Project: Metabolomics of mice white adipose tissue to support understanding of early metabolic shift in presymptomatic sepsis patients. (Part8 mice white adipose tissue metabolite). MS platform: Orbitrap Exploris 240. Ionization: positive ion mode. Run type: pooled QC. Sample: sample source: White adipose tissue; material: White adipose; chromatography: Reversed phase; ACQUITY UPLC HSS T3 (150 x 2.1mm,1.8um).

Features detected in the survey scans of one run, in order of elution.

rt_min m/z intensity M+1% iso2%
1.17 189.980 1.4e5 - -
1.17 148.097 9.2e4 - -
1.18 101.071 4.8e5 - -
1.18 74.060 4.0e5 - -
1.18 326.108 2.0e5 - -
1.18 185.032 1.6e5 - -
1.19 69.045 3.4e5 - -
1.19 169.058 3.3e5 - -
1.19 247.001 1.9e5 - -
1.19 132.066 1.8e5 - -
1.19 290.087 1.6e5 - -
1.19 152.032 1.0e5 - -
1.20 247.058 1.9e5 - -
1.20 76.076 1.5e5 - -
1.20 172.992 1.4e5 - -
1.20 219.990 8.8e4 - -
1.20 121.954 8.3e4 - -
1.21 358.035 6.1e5 - -
1.21 125.001 6.1e5 - -
1.21 285.070 3.5e5 - -
1.21 348.006 3.3e5 - -
1.21 140.143 2.7e5 - -
1.21 357.027 2.6e5 - -
1.21 124.998 1.9e5 - -
1.21 98.983 1.3e5 - -
1.21 240.099 1.2e5 - -
1.21 166.064 9.9e4 - -
1.22 153.092 8.0e5 - -
1.22 170.092 6.4e5 - -
1.22 198.097 5.0e5 - -
1.22 262.104 4.8e5 - -
1.22 102.055 4.7e5 - -
1.22 180.087 3.3e5 - -
1.22 198.124 2.9e5 - -
1.22 306.088 2.7e5 - -
1.22 247.986 2.4e5 - -
1.22 106.086 2.2e5 - -
1.22 135.081 2.1e5 - -
1.22 85.028 1.2e5 - -
1.22 71.073 1.2e5 - -
1.22 107.070 1.0e5 - -
1.22 72.961 7.5e4 - -
1.22 163.060 7.0e4 - -
1.24 104.071 6.4e5 - -
1.24 86.060 1.7e5 - -
1.24 72.937 9.2e4 - -
1.24 75.969 8.0e4 - -
1.25 203.053 7.7e5 8 -
1.25 160.097 3.6e5 - -
1.25 160.964 1.5e5 - -
1.25 132.102 1.4e5 - -
1.26 148.114 3.3e5 - -
1.26 227.114 1.6e5 - -
1.26 219.027 1.0e5 - -
1.27 122.027 1.8e5 - -
1.27 175.988 7.2e4 - -
1.28 119.084 3.5e5 - -
1.28 115.963 1.3e5 - -
1.28 213.160 8.2e4 - -
1.28 74.953 7.6e4 - -
1.28 282.883 7.2e4 - -
1.29 140.068 1.7e5 - -
1.29 156.042 1.2e5 - -
1.29 90.948 8.1e4 - -
1.30 159.076 2.3e5 - -
1.30 176.103 1.9e5 - -
1.30 233.063 9.5e4 - -
1.30 166.053 7.4e4 - -
1.31 241.130 7.3e5 11 -
1.31 263.889 1.3e5 - -
1.32 168.087 3.8e5 - -
1.32 74.096 2.1e5 - -
1.32 146.081 1.4e5 - -
1.32 164.128 1.2e5 - -
1.32 189.016 1.2e5 - -
1.34 168.066 4.6e5 - -
1.34 260.053 4.4e5 - -
1.34 222.097 2.7e5 - -
1.34 144.066 2.6e5 - -
1.34 126.055 2.5e5 - -
1.34 150.076 1.5e5 - -
1.34 133.050 1.4e5 - -
1.34 96.044 9.3e4 - -
1.36 104.071 6.9e5 - -
1.36 87.044 4.3e5 - -
1.36 86.060 2.4e5 - -
1.36 90.055 1.4e5 - -
1.36 144.102 1.4e5 - -
1.36 130.086 1.4e5 - -
1.36 170.092 1.2e5 - -
1.37 192.980 8.2e5 - -
1.37 292.904 1.8e5 - -
1.38 193.151 5.7e5 - -
1.38 68.130 3.0e5 - -
1.38 271.093 2.7e5 - -
1.38 68.129 1.8e5 - -
1.39 85.028 7.9e5 - -
1.39 163.110 6.3e5 - -
1.39 66.115 2.7e5 - -
1.39 114.055 1.8e5 - -
1.39 159.946 1.8e5 - -
1.40 203.086 5.6e5 - -
1.40 88.076 4.9e5 - -
1.40 118.943 2.3e5 - -
1.40 145.134 8.3e4 - -
1.41 73.969 4.6e5 - -
1.41 188.176 4.0e5 - -
1.41 134.961 1.3e5 - -
1.43 247.042 8.2e5 - -
1.43 76.076 6.7e5 - -
1.43 224.076 2.4e5 - -
1.43 263.016 1.6e5 - -
1.44 89.964 6.2e5 - -
1.44 74.096 2.2e5 - -
1.44 189.040 2.1e5 - -
1.44 242.087 1.9e5 - -
1.44 182.102 1.8e5 - -
1.44 187.058 1.1e5 - -
1.44 138.054 1.1e5 - -
1.44 146.165 1.1e5 - -
1.44 193.071 9.9e4 - -
1.44 165.076 9.8e4 - -
1.44 238.099 7.2e4 - -
1.45 114.091 2.9e5 - -
1.45 360.150 2.8e5 - -
1.45 365.105 1.1e5 - -
1.46 325.113 1.2e5 - -
1.46 161.092 1.2e5 - -
1.46 252.144 1.1e5 - -
1.47 168.066 4.7e5 10 -
1.47 144.066 3.8e5 10 -
1.47 260.053 3.2e5 10 4
1.47 162.076 2.8e5 - -
1.47 215.995 2.2e5 - -
1.47 465.169 2.2e5 - -
1.47 126.055 2.0e5 - -
1.47 98.060 7.2e4 - -
1.49 173.042 3.3e5 - -
1.49 120.066 2.1e5 - -
1.49 168.087 1.2e5 - -
1.49 150.076 7.9e4 - -
1.51 191.103 2.3e5 - -
1.51 119.959 1.5e5 - -
1.52 176.128 7.1e5 9 -
1.53 224.113 4.3e5 - -
1.53 111.055 3.2e5 - -
1.53 192.123 8.6e4 - -
1.53 129.066 7.0e4 - -
1.54 147.076 4.4e5 - -
1.54 345.078 3.2e5 - -
1.54 154.059 9.8e4 - -
1.54 136.048 9.7e4 - -
1.55 276.192 7.5e5 - -
1.55 189.135 6.6e5 10 -
1.55 162.956 4.5e5 - -
1.55 286.105 4.2e5 - -
1.55 219.098 3.1e5 - -
1.55 100.076 3.1e5 - -
1.55 143.082 3.0e5 - -
1.55 134.027 2.6e5 - -
1.55 191.102 2.4e5 - -
1.55 232.001 2.3e5 - -
1.55 87.044 2.0e5 - -
1.55 246.181 2.0e5 - -
1.55 252.144 1.9e5 - -
1.55 163.940 1.7e5 - -
1.55 102.055 1.6e5 - -
1.55 188.128 1.1e5 - -
1.55 90.971 1.1e5 - -
1.55 88.022 1.0e5 - -
1.55 112.051 1.0e5 - -
1.55 220.118 1.0e5 - -
1.55 146.937 9.0e4 - -
1.55 127.050 8.4e4 - -
1.55 213.991 7.5e4 - -
1.55 87.055 7.2e4 - -
1.56 80.049 3.4e5 - -
1.56 201.087 2.0e5 - -
1.56 113.060 2.0e5 - -
1.56 119.959 1.6e5 - -
1.56 172.992 1.6e5 - -
1.56 148.060 9.9e4 - -
1.57 260.197 1.6e5 - -
1.58 215.016 5.0e5 8 -
1.58 114.067 4.1e5 - -
1.58 224.076 1.7e5 - -
1.58 230.990 1.4e5 - -
1.58 189.039 1.3e5 - -
1.58 169.097 9.1e4 - -
1.61 132.102 1.5e5 - -
1.61 284.015 7.4e4 - -
1.62 284.089 4.5e5 11 -
1.62 292.018 2.4e5 - -
1.62 521.106 1.9e5 - -
1.62 252.078 1.1e5 - -
1.62 294.016 1.1e5 - -
1.62 277.103 1.0e5 - -
1.62 523.104 1.0e5 - -
1.62 259.093 8.4e4 - -
1.62 302.026 8.0e4 - -
